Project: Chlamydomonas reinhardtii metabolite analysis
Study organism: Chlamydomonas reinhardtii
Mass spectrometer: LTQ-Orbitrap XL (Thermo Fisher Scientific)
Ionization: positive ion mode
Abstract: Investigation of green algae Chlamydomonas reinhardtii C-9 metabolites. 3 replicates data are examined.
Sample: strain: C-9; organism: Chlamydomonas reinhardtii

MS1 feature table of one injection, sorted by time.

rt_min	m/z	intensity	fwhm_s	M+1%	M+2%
24.43	247.0374	6.0e4	25	-	-
24.43	843.3530	4.9e4	14	88	-
24.43	331.2087	4.3e4	32	-	-
24.43	359.1639	3.7e4	22	-	-
24.43	235.1868	3.4e4	23	-	-
24.48	511.6068	9.9e4	40	66	-
24.48	411.7210	4.7e4	20	-	-
24.48	932.2706	4.7e4	25	42	-
24.53	304.1978	7.2e4	23	-	-
24.53	187.1189	5.0e4	28	-	-
24.53	259.0640	4.7e4	29	-	-
24.53	760.2983	3.8e4	15	-	-
24.53	1081.5539	3.8e4	12	-	-
24.53	1037.8515	3.2e4	30	-	-
24.53	258.5479	3.2e4	16	-	-
24.58	786.1646	1.9e5	74	-	-
24.58	160.0842	9.9e4	22	-	-
24.58	840.2979	6.3e4	16	-	-
24.58	862.2799	6.2e4	16	31	-
24.58	327.0513	3.5e4	23	-	-
24.64	810.3715	3.7e4	46	-	-
24.64	187.6235	3.6e4	26	-	-
24.64	150.0316	3.4e4	16	-	-
24.64	267.1556	3.3e4	30	-	-
24.69	188.1155	7.5e4	32	-	-
24.69	678.2829	5.7e4	19	-	-
24.74	235.1854	8.0e4	53	-	-
24.74	439.1011	6.6e4	91	-	-
24.74	810.3814	5.5e4	123	94	-
24.74	1013.3170	5.0e4	19	-	-
24.74	810.9527	5.0e4	244	60	-
24.74	320.0343	4.2e4	22	-	-
24.74	150.5278	3.7e4	19	-	-
24.79	808.1467	7.6e4	45	-	-
24.79	378.0435	4.5e4	48	-	-
24.79	1141.5909	3.4e4	26	82	-
24.85	152.1050	2.0e5	32	-	-
24.85	226.9515	1.0e5	48	-	-
24.85	209.9460	6.1e4	52	-	-
24.85	833.3993	5.4e4	148	-	-
24.85	303.2025	3.6e4	35	-	-
24.85	571.1161	3.4e4	16	-	-
24.90	810.4414	5.1e4	173	84	-
24.90	843.4536	3.5e4	67	-	-
25.01	661.3701	4.3e4	39	105	-
25.01	235.1691	3.3e4	99	-	-
25.06	235.1750	5.6e4	86	-	-
25.06	810.3722	4.1e4	58	-	-
25.06	609.3013	3.5e4	220	-	-
25.06	944.1412	3.1e4	19	-	-
25.12	420.0413	7.7e4	74	-	-
25.12	468.1823	6.5e4	16	-	-
25.12	184.1024	6.2e4	22	-	-
25.12	171.5922	6.1e4	19	-	-
25.12	720.2933	4.3e4	22	-	-
25.17	158.9640	1.5e5	51	-	-
25.17	422.1056	1.0e5	19	-	-
25.17	1361.7623	6.3e4	362	37	-
25.17	243.0886	4.2e4	26	-	-
25.17	167.0706	3.9e4	26	-	-
25.17	201.6265	3.8e4	32	-	-
25.22	285.1192	1.3e5	22	-	-
25.22	484.1165	1.2e5	22	15	-
25.22	832.8979	1.1e5	171	-	-
25.22	252.6367	3.3e4	19	-	-
25.28	870.3088	6.9e4	22	38	-
25.28	243.5598	6.1e4	22	-	-
25.28	892.2907	3.8e4	22	51	-
25.33	172.1080	4.8e4	26	-	-
25.33	155.5791	3.4e4	16	-	-
25.38	272.1716	1.7e5	32	12	-
25.38	1226.0566	1.1e5	29	-	-
25.38	755.7336	3.5e4	32	-	-
25.44	987.2390	6.1e4	29	-	-
25.44	1241.4116	4.6e4	76	-	-
25.44	1362.2634	4.0e4	204	-	-
25.44	978.9467	3.8e4	19	76	-
25.49	919.2515	1.4e5	29	35	-
25.49	950.3560	9.1e4	26	52	-
25.49	927.2591	8.6e4	26	33	-
25.49	628.8260	8.2e4	41	89	-
25.49	882.1935	7.3e4	23	34	-
25.49	929.2068	4.1e4	26	58	-
25.49	1551.0092	3.3e4	67	-	-
25.49	838.0992	3.1e4	83	186	-
25.55	367.1954	1.8e5	32	34	-
25.55	1679.5387	1.3e5	19	66	24
25.55	426.1291	1.1e5	26	43	-
25.55	1657.5568	7.2e4	23	89	48
25.55	667.2292	6.2e4	16	-	-
25.55	1397.6707	6.0e4	16	-	-
25.55	1397.2698	6.0e4	13	-	-
25.55	649.2186	5.5e4	19	-	-
25.55	867.2379	5.4e4	26	44	-
25.55	1397.8710	5.3e4	23	-	-
25.55	1437.5556	5.1e4	29	85	-
25.55	1544.7614	4.8e4	58	136	-
25.55	441.1061	4.2e4	23	-	-
25.55	856.2416	4.1e4	23	79	-
25.55	721.2204	4.1e4	23	61	-
25.55	1397.4705	3.4e4	29	-	-
25.55	411.7044	3.2e4	118	-	-
25.55	826.3562	3.2e4	25	-	-
25.60	1233.0177	8.4e4	48	-	-
25.60	629.5781	4.5e4	86	-	-
25.60	1398.0710	3.9e4	16	-	-
25.60	1701.6462	3.5e4	29	82	-
25.60	689.2110	3.4e4	19	-	-
25.60	756.0683	3.3e4	51	-	-
25.65	629.0767	1.3e5	45	-	-
25.65	1233.2177	6.8e4	29	-	-
25.65	1538.7647	6.3e4	25	-	-
25.65	493.5667	5.5e4	19	70	-
25.65	158.1049	4.0e4	29	-	-
25.65	1541.0204	3.9e4	60	-	-
25.65	657.3670	3.6e4	51	-	-
25.65	838.7678	3.4e4	77	-	-
25.65	167.1102	3.3e4	25	-	-
25.65	191.0977	3.3e4	13	-	-
25.71	1231.2137	1.6e5	76	-	-
25.71	1539.0154	1.6e5	70	190	-
25.71	267.1556	6.8e4	25	-	-
25.71	1550.7585	4.0e4	29	72	-
25.76	1026.5134	7.7e4	29	69	-
25.76	1026.6802	7.2e4	29	-	-
25.76	202.6288	6.8e4	28	-	-
25.76	551.8530	6.1e4	112	-	-
25.76	1236.6115	4.1e4	70	-	-
25.76	1242.0143	3.7e4	16	-	-
25.76	739.8468	3.6e4	29	-	-
25.76	1241.8137	3.6e4	80	-	-
25.76	1242.5974	3.6e4	45	-	-
25.81	227.1138	8.5e4	25	-	-
25.81	656.6985	6.3e4	48	106	-
25.81	1241.2111	4.7e4	70	-	-
25.81	1241.6122	4.5e4	48	-	-
25.81	1236.4111	4.3e4	67	-	-
25.81	831.3354	3.3e4	600	-	-
25.86	732.3034	1.7e5	22	31	-
25.86	165.1002	1.2e5	25	-	-
25.86	216.1706	7.0e4	38	-	-
25.86	310.1508	4.1e4	25	-	-
25.86	701.2721	3.9e4	16	-	-
25.86	159.1002	3.7e4	42	-	-
25.86	419.6921	3.3e4	77	-	-
25.91	1545.7639	4.2e4	67	-	-
25.91	1242.7984	3.8e4	35	-	-
25.91	589.0442	3.5e4	64	-	-
25.97	1026.3462	4.6e4	61	112	-
25.97	577.3098	3.4e4	44	83	-
26.02	1540.2684	1.6e5	64	-	-
26.02	1540.5190	1.0e5	67	-	-
26.02	170.5843	4.7e4	19	-	-
26.02	1235.2142	4.2e4	51	-	-
26.02	835.4056	3.4e4	29	-	-
26.07	337.6824	5.0e4	19	-	-
26.07	268.1379	4.8e4	22	-	-
26.07	1236.0116	3.9e4	54	-	-
26.13	615.4036	6.5e4	747	-	-
26.13	703.1903	5.6e4	13	-	-
26.13	1098.4563	5.1e4	19	78	-
26.13	681.2084	3.3e4	13	-	-
26.13	301.1868	3.2e4	19	-	-
26.18	1540.7696	6.2e4	67	-	-
26.18	619.9737	4.2e4	69	-	-
26.18	240.1318	4.0e4	22	-	-
26.18	1035.6667	4.0e4	29	-	-
26.24	847.3303	8.3e4	19	-	-
26.24	270.5576	5.7e4	25	-	-
26.24	1018.5251	3.7e4	28	-	-
26.29	156.0767	2.1e5	25	-	-
26.29	419.1905	9.7e4	60	-	-
26.29	284.1352	9.6e4	25	-	-
26.29	419.4412	7.3e4	70	-	-
26.29	411.2031	6.9e4	80	-	-
26.29	271.0538	4.7e4	19	-	-
26.29	1545.5129	4.5e4	64	-	-
26.29	1242.3962	3.6e4	60	-	-
26.34	553.9300	7.4e4	35	-	-
26.34	570.3249	6.7e4	135	-	-
26.34	405.0093	4.9e4	64	-	-
26.34	535.2702	4.4e4	48	-	-
26.34	1209.1986	4.1e4	35	-	-
26.39	424.2293	1.4e5	25	31	-
26.39	174.1601	8.9e4	28	-	-
26.39	152.0924	6.9e4	25	-	-
26.39	161.5394	6.5e4	12	-	-
26.39	235.1687	3.8e4	80	-	-
26.39	269.0752	3.2e4	13	-	-
26.45	162.0358	6.8e4	19	-	-
26.45	1230.4989	4.1e4	25	-	-
26.45	171.5740	3.7e4	22	-	-
26.45	865.9769	3.4e4	63	-	-
26.50	336.1205	6.2e4	44	-	-
26.50	343.0504	4.4e4	22	-	-
26.55	156.1495	3.8e4	16	-	-
26.55	866.3899	3.2e4	15	-	-
26.60	200.9957	5.7e4	45	-	-
26.60	160.0842	4.1e4	25	-	-
26.60	179.6078	4.0e4	64	-	-
